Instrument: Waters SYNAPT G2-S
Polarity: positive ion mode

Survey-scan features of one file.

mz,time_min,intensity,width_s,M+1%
384.271,12.84,2.2e2,17,-
105.947,12.88,4.0e2,84,-
112.089,12.88,3.9e2,49,-
140.988,12.88,3.7e2,24,-
275.238,12.88,3.0e2,17,-
87.997,12.93,4.0e2,18,-
93.037,12.93,3.6e2,44,-
305.244,12.93,3.1e2,42,-
169.103,12.93,3.0e2,76,-
101.957,12.93,2.7e2,49,-
197.992,12.93,2.6e2,14,-
72.930,12.97,3.8e2,26,-
607.488,12.97,3.3e2,22,-
78.992,12.97,3.2e2,50,-
91.498,13.00,3.3e2,36,-
399.257,13.00,2.9e2,30,-
425.332,13.00,2.7e2,21,-
593.365,13.00,2.6e2,17,-
204.083,13.00,2.5e2,25,-
123.072,13.03,4.0e2,102,-
664.480,13.03,3.9e2,17,-
283.263,13.03,3.6e2,38,-
178.129,13.03,3.5e2,25,-
702.526,13.03,3.5e2,24,-
137.087,13.03,3.2e2,30,-
142.980,13.03,3.1e2,18,-
143.975,13.03,2.8e2,39,-
102.947,13.03,2.7e2,45,-
214.249,13.03,2.5e2,41,-
193.100,13.03,2.5e2,15,-
137.958,13.03,2.5e2,81,-
523.487,13.06,2.6e2,34,-
371.261,13.06,2.4e2,11,-
277.214,13.06,2.4e2,15,-
332.334,13.06,2.1e2,25,-
193.104,13.10,4.1e2,29,-
133.080,13.10,4.1e2,28,-
154.112,13.10,4.0e2,45,-
947.768,13.10,3.9e2,64,-
117.953,13.10,3.4e2,33,-
272.161,13.10,3.0e2,30,-
195.156,13.10,2.9e2,36,-
150.060,13.10,2.8e2,23,-
583.489,13.10,2.7e2,13,-
281.100,13.10,2.7e2,43,-
526.445,13.10,2.3e2,27,-
220.115,13.10,2.3e2,36,-
327.204,13.10,1.9e2,30,-
118.058,13.15,4.3e2,54,-
135.085,13.15,3.7e2,83,-
146.974,13.15,3.4e2,84,-
483.377,13.15,3.2e2,27,-
96.049,13.15,3.2e2,23,-
775.617,13.15,2.9e2,15,-
479.281,13.15,2.8e2,36,-
689.560,13.15,2.2e2,31,-
273.221,13.15,1.5e2,19,-
247.164,13.19,4.4e2,77,-
152.096,13.19,4.2e2,91,-
174.144,13.19,3.6e2,27,-
695.414,13.19,3.5e2,8,-
703.528,13.19,1.7e2,29,-
537.501,13.22,4.3e2,72,-
354.289,13.22,2.8e2,30,-
227.100,13.22,2.6e2,21,-
658.531,13.22,1.9e2,19,-
685.457,13.25,3.4e2,17,-
522.613,13.25,3.4e2,27,-
698.620,13.25,3.2e2,40,-
402.365,13.25,2.8e2,25,-
94.058,13.25,2.4e2,13,-
145.949,13.25,2.3e2,21,-
752.613,13.25,2.1e2,15,-
122.090,13.25,2.0e2,21,-
731.603,13.29,3.6e2,23,-
69.987,13.29,2.9e2,15,-
232.153,13.29,2.7e2,61,-
399.311,13.29,2.7e2,21,-
180.107,13.29,2.7e2,78,-
82.058,13.29,2.7e2,34,-
520.348,13.29,2.5e2,13,-
735.551,13.29,1.4e2,19,-
458.284,13.34,3.7e2,74,-
123.049,13.34,3.7e2,54,-
183.108,13.34,3.4e2,70,-
123.069,13.34,2.8e2,17,-
140.990,13.34,2.5e2,17,-
658.489,13.34,2.1e2,17,-
246.861,13.34,1.9e2,17,-
730.596,13.38,4.3e2,17,-
205.140,13.38,3.8e2,47,-
326.217,13.38,3.7e2,92,-
592.148,13.38,3.6e2,40,-
705.549,13.38,3.4e2,27,-
108.061,13.38,3.3e2,34,-
675.538,13.38,2.6e2,23,-
201.087,13.38,2.5e2,42,-
162.061,13.38,2.0e2,29,-
225.108,13.41,3.7e2,17,-
427.314,13.41,3.4e2,40,-
